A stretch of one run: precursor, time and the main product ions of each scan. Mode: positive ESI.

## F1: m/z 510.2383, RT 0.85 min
  83.0498 [21]
  117.0102 [23]
  147.0205 [11]
  175.0154 [28]
  181.0260 [10]
  227.0467 [5]
  231.0777 [5]
  275.0681 [6]
  321.0287 [7]
  331.1303 [56]
  377.0913 [25]
  387.1929 [21]
  409.1177 [26]
  433.1539 [36]
  434.1577 [6]
  465.1802 [100]
  466.1835 [14]
  510.2386 [14]

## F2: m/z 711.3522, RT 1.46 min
  59.0612 [100]
  74.0971 [39]
  711.3527 [25]

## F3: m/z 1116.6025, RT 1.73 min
  83.0861 [2]
  93.0705 [2]
  95.0860 [5]
  97.1016 [4]
  155.0101 [5]
  265.2520 [2]
  308.2954 [6]
  339.2891 [80]
  340.2932 [10]
  462.2975 [29]
  463.2996 [2]
  480.3082 [100]
  481.3097 [13]
  616.1767 [3]
  659.2847 [5]

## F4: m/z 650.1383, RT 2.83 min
  59.0612 [7]
  185.1422 [4]
  361.0889 [4]
  496.1352 [8]
  532.1138 [5]
  555.1476 [24]
  556.1490 [8]
  591.1243 [25]
  614.1613 [18]
  650.1381 [100]

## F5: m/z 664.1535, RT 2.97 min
  59.0610 [10]
  74.0972 [5]
  75.8830 [5]
  91.9299 [8]
  110.1481 [6]
  131.9855 [5]
  437.4557 [7]
  496.1301 [9]
  532.1077 [9]
  555.1464 [14]
  569.1595 [9]
  605.1415 [12]
  628.1776 [12]
  664.1533 [100]

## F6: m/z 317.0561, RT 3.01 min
  59.0611 [1]
  70.0267 [1]
  84.0262 [1]
  90.9772 [5]
  102.0913 [1]
  104.9927 [2]
  107.1126 [1]
  169.0556 [1]
  169.8941 [1]
  203.0625 [1]
  231.0553 [42]
  231.0770 [2]
  232.0593 [1]
  243.0553 [5]
  248.9649 [1]
  271.0497 [2]
  289.0608 [41]
  317.0557 [100]

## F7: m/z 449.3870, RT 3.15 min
  59.0612 [100]
  69.0706 [4]
  81.0705 [4]
  83.0862 [3]
  88.1126 [3]
  95.0860 [5]
  97.1017 [3]
  109.1017 [3]
  149.0233 [6]
  150.0266 [3]
  301.2892 [2]
  319.2993 [7]
  336.3260 [26]
  337.3294 [3]
  368.3522 [24]
  369.3557 [4]
  372.3024 [3]
  404.3289 [12]

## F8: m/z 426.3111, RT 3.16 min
  59.0602 [3]
  88.1115 [5]
  376.3187 [7]
  390.3340 [100]
  391.3373 [18]
  426.3110 [32]

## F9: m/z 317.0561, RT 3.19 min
  87.1229 [1]
  90.9770 [4]
  104.9931 [2]
  142.0629 [1]
  231.0555 [43]
  232.0575 [2]
  243.0557 [4]
  248.9660 [4]
  271.0504 [2]
  289.0609 [41]
  290.0652 [2]
  317.0560 [100]

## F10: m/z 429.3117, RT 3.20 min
  59.0613 [8]
  85.0656 [3]
  88.1127 [2]
  234.9525 [2]
  338.3428 [9]
  361.0224 [9]
  376.3206 [6]
  377.3257 [2]
  390.3341 [100]
  391.3377 [60]
  392.3416 [19]
  429.3120 [23]

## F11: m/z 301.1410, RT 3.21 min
  102.0918 [5]
  106.0654 [10]
  115.1086 [2]
  130.1413 [2]
  164.9206 [4]
  194.8160 [2]
  199.8523 [2]
  301.1418 [100]

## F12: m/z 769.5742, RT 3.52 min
  59.0611 [6]
  91.9354 [2]
  105.1367 [1]
  184.0725 [4]
  329.2426 [15]
  343.2631 [1]
  429.2755 [13]
  463.3220 [7]
  666.1462 [2]
  698.8263 [1]
  769.5742 [100]

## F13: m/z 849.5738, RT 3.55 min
  59.0613 [4]
  107.9834 [3]
  163.1120 [4]
  184.0737 [10]
  203.1434 [4]
  219.1742 [100]
  220.1782 [5]
  266.1125 [3]
  350.1716 [40]
  568.3399 [27]
  569.3439 [5]
  786.4994 [5]
  849.5712 [22]

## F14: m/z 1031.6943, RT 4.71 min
  76.0292 [3]
  77.9217 [2]
  88.9409 [2]
  90.9772 [3]
  91.9367 [7]
  150.9761 [3]
  326.3447 [3]
  327.2534 [16]
  349.2348 [13]
  493.3494 [100]
  493.4213 [5]
  494.3537 [17]
  739.1856 [4]

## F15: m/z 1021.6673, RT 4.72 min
  80.9180 [3]
  80.9485 [100]
  197.0866 [4]
  252.0904 [3]
  263.2141 [3]
  269.1115 [3]
  349.2368 [6]
  373.4013 [3]
  431.3069 [3]
  493.3499 [48]
  494.3532 [7]
  551.3093 [40]

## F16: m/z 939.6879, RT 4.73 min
  127.1116 [5]
  327.2528 [18]
  350.9765 [5]
  368.2202 [5]
  436.1546 [5]
  469.3295 [100]
  470.3320 [16]
  493.3500 [85]
  494.3533 [16]
  807.4086 [5]
  879.5355 [6]

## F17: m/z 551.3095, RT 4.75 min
  57.0705 [3]
  59.0612 [11]
  80.9485 [100]
  88.1126 [4]
  182.1130 [2]
  227.0728 [2]
  306.7286 [2]
  349.2319 [3]
  418.1783 [2]
  431.8417 [2]
  493.3499 [24]
  494.3552 [3]

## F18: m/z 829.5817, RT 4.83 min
  76.8792 [6]
  88.1129 [6]
  112.9166 [5]
  219.1737 [100]
  220.1774 [11]
  257.1179 [6]
  355.9431 [7]
  468.6511 [6]
  829.5806 [34]

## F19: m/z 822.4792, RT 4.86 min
  59.9687 [2]
  80.9485 [3]
  91.9283 [4]
  179.1068 [3]
  184.0733 [4]
  219.1742 [11]
  364.3153 [3]
  434.1814 [4]
  613.4438 [4]
  822.4819 [100]

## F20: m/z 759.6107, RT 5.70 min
  59.0499 [4]
  60.0815 [3]
  86.0970 [14]
  125.0000 [8]
  184.0733 [100]
  185.0767 [4]
  701.5590 [10]
  702.5640 [2]

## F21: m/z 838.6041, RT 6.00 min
  60.0816 [3]
  86.0970 [15]
  125.0000 [8]
  184.0733 [100]
  185.0769 [3]
  780.5535 [17]
  781.5541 [4]

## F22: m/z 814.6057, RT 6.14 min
  60.0815 [3]
  86.0970 [17]
  124.9999 [8]
  146.9818 [4]
  184.0732 [100]
  185.0772 [3]
  756.5533 [21]
  757.5561 [6]

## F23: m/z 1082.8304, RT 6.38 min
  86.0972 [3]
  127.1122 [4]
  327.2529 [6]
  349.2362 [3]
  355.2827 [12]
  377.2658 [4]
  521.3812 [100]
  522.3832 [13]
  526.4817 [2]
  548.4630 [28]
  549.4658 [3]
  584.4415 [54]
  585.4454 [8]

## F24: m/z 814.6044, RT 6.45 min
  60.0815 [3]
  86.0970 [15]
  124.9999 [8]
  184.0732 [100]
  185.0770 [3]
  756.5523 [19]
  757.5562 [7]

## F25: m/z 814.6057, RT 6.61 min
  60.0816 [3]
  86.0970 [16]
  125.0000 [8]
  184.0733 [100]
  185.0769 [3]
  756.5532 [19]
  757.5551 [5]

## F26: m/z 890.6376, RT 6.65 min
  86.0970 [17]
  91.9301 [3]
  125.0001 [8]
  146.9814 [2]
  184.0733 [100]
  832.5847 [18]
  833.5862 [9]

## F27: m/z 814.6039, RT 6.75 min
  60.0816 [4]
  86.0970 [15]
  124.9999 [8]
  184.0733 [100]
  185.0771 [3]
  756.5536 [19]
  757.5571 [6]

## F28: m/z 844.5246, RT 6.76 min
  59.0611 [3]
  71.0497 [3]
  71.0737 [10]
  86.0970 [86]
  87.1003 [3]
  91.0550 [4]
  95.0862 [2]
  146.9804 [3]
  162.9557 [35]
  184.0733 [43]
  185.0777 [4]
  248.1994 [2]
  474.1064 [2]
  661.4584 [3]
  748.5818 [3]
  785.4474 [42]
  786.4581 [18]
  844.5221 [100]

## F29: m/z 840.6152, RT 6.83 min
  60.0816 [3]
  86.0970 [15]
  125.0000 [9]
  184.0733 [100]
  185.0766 [3]
  782.5685 [18]
  783.5716 [6]

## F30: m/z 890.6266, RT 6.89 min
  86.0970 [18]
  124.9999 [11]
  184.0732 [100]
  185.0771 [3]
  832.5837 [22]
  833.5865 [9]

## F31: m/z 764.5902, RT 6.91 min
  60.0815 [3]
  86.0970 [15]
  124.9999 [8]
  184.0732 [100]
  185.0769 [6]
  186.0774 [2]
  705.5833 [2]
  706.5363 [11]
  707.5400 [3]

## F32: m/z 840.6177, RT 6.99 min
  60.0816 [3]
  86.0970 [17]
  124.9999 [9]
  184.0732 [100]
  185.0768 [3]
  782.5689 [17]
  783.5719 [6]

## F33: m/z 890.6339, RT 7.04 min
  86.0970 [17]
  125.0000 [10]
  184.0733 [100]
  185.0770 [3]
  832.5851 [21]
  833.5870 [9]

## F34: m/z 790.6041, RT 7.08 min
  60.0816 [3]
  86.0970 [16]
  125.0000 [9]
  184.0733 [100]
  185.0771 [3]
  732.5534 [19]
  733.5563 [6]

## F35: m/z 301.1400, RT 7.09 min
  91.9368 [2]
  102.0916 [2]
  102.9390 [2]
  104.9193 [2]
  106.0657 [9]
  161.9003 [1]
  301.1415 [100]

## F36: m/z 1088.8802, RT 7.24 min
  78.0111 [6]
  81.0705 [4]
  95.0860 [6]
  108.0216 [11]
  120.0210 [7]
  250.2530 [4]
  262.2522 [4]
  280.2633 [11]
  298.2737 [20]
  316.2403 [23]
  316.2836 [4]
  334.2507 [23]
  352.2604 [15]
  526.4838 [21]
  527.4854 [3]
  544.4492 [11]
  562.4597 [100]
  563.4630 [17]

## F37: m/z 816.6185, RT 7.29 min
  60.0815 [3]
  86.0970 [16]
  124.9999 [8]
  184.0732 [100]
  185.0767 [3]
  758.5686 [18]
  759.5718 [5]

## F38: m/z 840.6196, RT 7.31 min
  60.0815 [3]
  86.0970 [16]
  124.9999 [8]
  184.0732 [100]
  185.0769 [3]
  782.5688 [15]
  783.5708 [7]

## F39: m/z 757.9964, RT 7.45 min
  60.0816 [3]
  86.0970 [15]
  125.0000 [9]
  184.0733 [100]

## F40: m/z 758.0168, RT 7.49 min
  60.0815 [3]
  86.0969 [15]
  124.9999 [8]
  184.0731 [100]

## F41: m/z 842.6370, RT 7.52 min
  60.0816 [3]
  86.0970 [19]
  124.9999 [9]
  184.0733 [100]
  185.0765 [3]
  784.5844 [16]
  785.5875 [4]

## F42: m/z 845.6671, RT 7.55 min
  60.0814 [3]
  86.0969 [19]
  87.1003 [3]
  124.9999 [9]
  184.0733 [100]
  185.0770 [16]
  186.0775 [9]
  758.5694 [7]
  786.5912 [12]
  787.5963 [6]

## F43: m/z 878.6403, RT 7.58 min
  86.0970 [17]
  125.0001 [7]
  184.0734 [100]
  185.0773 [4]
  820.5853 [20]
  821.5913 [8]

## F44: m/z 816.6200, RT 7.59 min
  60.0815 [3]
  86.0970 [17]
  124.9999 [9]
  184.0733 [100]
  185.0768 [3]
  758.5679 [18]
  759.5721 [6]

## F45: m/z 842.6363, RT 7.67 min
  60.0815 [3]
  86.0970 [14]
  125.0000 [8]
  184.0733 [100]
  185.0775 [2]
  784.5840 [18]
  785.5869 [5]

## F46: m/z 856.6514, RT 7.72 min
  60.0816 [3]
  86.0970 [16]
  125.0000 [7]
  184.0734 [100]
  185.0770 [4]
  544.3400 [24]
  545.3416 [4]
  766.5750 [5]

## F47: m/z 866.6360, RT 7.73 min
  60.0816 [3]
  86.0970 [15]
  124.9999 [9]
  184.0733 [100]
  185.0769 [2]
  808.5842 [22]
  809.5885 [7]

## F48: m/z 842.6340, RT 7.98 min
  60.0816 [3]
  86.0970 [15]
  125.0001 [8]
  184.0734 [100]
  185.0770 [3]
  784.5851 [17]
  785.5871 [7]

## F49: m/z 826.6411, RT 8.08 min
  60.0816 [3]
  86.0970 [15]
  125.0000 [8]
  184.0733 [100]
  185.0770 [3]
  768.5901 [16]
  769.5928 [5]

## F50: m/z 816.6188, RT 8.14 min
  57.0706 [3]
  60.0816 [3]
  71.0862 [3]
  86.0970 [21]
  124.9998 [8]
  146.9819 [9]
  184.0733 [100]
  185.0764 [3]
  757.5131 [3]
  758.5686 [21]
  759.5698 [7]

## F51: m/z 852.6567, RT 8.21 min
  60.0816 [3]
  86.0970 [16]
  125.0000 [10]
  184.0732 [100]
  185.0768 [3]
  794.6055 [19]
  795.6087 [6]

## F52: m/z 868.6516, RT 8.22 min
  86.0970 [15]
  125.0000 [8]
  184.0733 [100]
  185.0770 [3]
  810.6007 [18]
  811.6046 [6]

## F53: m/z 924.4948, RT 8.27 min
  86.0970 [23]
  104.1075 [2]
  125.0000 [12]
  146.9815 [6]
  184.0733 [100]
  185.0777 [3]
  544.3404 [11]
  545.3419 [3]
  673.5117 [3]
  856.5854 [7]
  857.5818 [2]
  892.4686 [6]
  893.4713 [2]

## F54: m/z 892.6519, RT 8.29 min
  86.0970 [19]
  124.9999 [11]
  184.0732 [100]
  185.0767 [3]
  834.5997 [19]
  835.6032 [7]

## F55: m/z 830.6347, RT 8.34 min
  60.0815 [3]
  86.0970 [16]
  125.0000 [10]
  184.0733 [100]
  185.0771 [4]
  772.5847 [20]
  773.5884 [6]

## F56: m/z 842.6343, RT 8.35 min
  60.0816 [2]
  86.0970 [18]
  124.9999 [8]
  146.9818 [3]
  184.0733 [100]
  185.0766 [4]
  784.5850 [18]
  785.5886 [6]

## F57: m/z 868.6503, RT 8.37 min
  86.0970 [15]
  125.0000 [9]
  184.0733 [100]
  185.0770 [3]
  810.6002 [22]
  811.6027 [7]

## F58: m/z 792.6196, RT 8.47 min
  60.0815 [3]
  86.0969 [16]
  124.9999 [8]
  184.0732 [100]
  185.0768 [3]
  734.5687 [19]
  735.5720 [6]

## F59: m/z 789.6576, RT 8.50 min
  60.0816 [3]
  86.0969 [15]
  124.9999 [8]
  184.0732 [100]
  185.0772 [3]
  731.6052 [11]
  732.6094 [3]

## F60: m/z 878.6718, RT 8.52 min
  86.0971 [17]
  104.1072 [3]
  125.0001 [8]
  184.0733 [100]
  185.0770 [4]
  820.6230 [20]
  821.6279 [7]

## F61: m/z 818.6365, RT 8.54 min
  60.0816 [3]
  86.0970 [15]
  125.0000 [8]
  184.0733 [100]
  185.0769 [3]
  760.5852 [16]
  761.5883 [5]

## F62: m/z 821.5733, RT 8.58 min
  60.0816 [4]
  86.0970 [18]
  87.1003 [2]
  125.0000 [10]
  184.0733 [100]
  185.0769 [17]
  186.0779 [9]
  753.5878 [3]
  762.5898 [12]
  763.5947 [5]

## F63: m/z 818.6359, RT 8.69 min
  60.0815 [3]
  86.0970 [15]
  125.0000 [8]
  184.0733 [100]
  185.0767 [3]
  760.5845 [18]
  761.5864 [6]

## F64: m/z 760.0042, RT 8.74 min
  60.0816 [3]
  86.0970 [18]
  125.0000 [10]
  184.0733 [100]

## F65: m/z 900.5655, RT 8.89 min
  71.0736 [3]
  71.0865 [3]
  81.0706 [3]
  85.1020 [3]
  86.0970 [38]
  91.0546 [3]
  95.0860 [4]
  119.0860 [3]
  146.9818 [55]
  184.0733 [18]
  341.3052 [4]
  489.2418 [2]
  627.5333 [4]
  649.5172 [39]
  650.5175 [10]
  773.5074 [9]
  832.5815 [100]
  833.5864 [34]

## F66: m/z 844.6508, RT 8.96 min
  60.0816 [3]
  86.0970 [14]
  125.0000 [7]
  184.0734 [100]
  185.0769 [3]
  786.6005 [18]
  787.6022 [6]

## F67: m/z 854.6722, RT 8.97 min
  86.0970 [15]
  125.0000 [8]
  184.0734 [100]
  185.0769 [4]
  494.5656 [2]
  796.6202 [15]
  797.6268 [5]

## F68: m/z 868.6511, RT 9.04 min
  86.0969 [19]
  124.9997 [9]
  146.9819 [4]
  184.0734 [100]
  185.0776 [2]
  810.6003 [16]
  811.6015 [6]

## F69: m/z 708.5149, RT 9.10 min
  57.0708 [12]
  327.0780 [32]
  328.0814 [4]
  383.1404 [47]
  384.1438 [5]
  439.2033 [50]
  440.2065 [9]
  495.2659 [100]
  496.2689 [20]
  551.3284 [40]
  552.3309 [10]
  607.3900 [28]
  608.3981 [8]
  663.4531 [77]
  664.4564 [25]
  708.5122 [13]

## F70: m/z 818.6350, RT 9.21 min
  60.0815 [3]
  86.0970 [16]
  124.9999 [8]
  184.0733 [100]
  185.0773 [4]
  760.5848 [16]
  761.5890 [4]

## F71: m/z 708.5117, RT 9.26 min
  57.0707 [13]
  327.0782 [32]
  328.0836 [2]
  383.1405 [46]
  384.1433 [6]
  439.2034 [51]
  440.2062 [8]
  495.2654 [100]
  496.2700 [17]
  551.3297 [42]
  552.3329 [13]
  607.3901 [29]
  608.3959 [4]
  663.4536 [79]
  664.4558 [21]
  708.5054 [11]

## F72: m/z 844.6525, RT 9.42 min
  60.0816 [3]
  86.0970 [16]
  90.9770 [2]
  125.0000 [7]
  146.9818 [3]
  184.0734 [100]
  185.0768 [3]
  786.6012 [18]
  787.6033 [6]

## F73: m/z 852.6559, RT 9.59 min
  60.0815 [4]
  86.0970 [22]
  125.0000 [9]
  184.0733 [100]
  185.0770 [3]
  794.6065 [20]
  795.6127 [6]

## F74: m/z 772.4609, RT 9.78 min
  60.0816 [4]
  86.0970 [16]
  88.0221 [10]
  116.0531 [42]
  125.0000 [10]
  179.9969 [60]
  180.9996 [2]
  184.0733 [100]
  185.0768 [3]
  211.9692 [3]

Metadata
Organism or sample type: Homo sapiens
Extract: chloroform/methanol (2:1)
Material: plasma
Title: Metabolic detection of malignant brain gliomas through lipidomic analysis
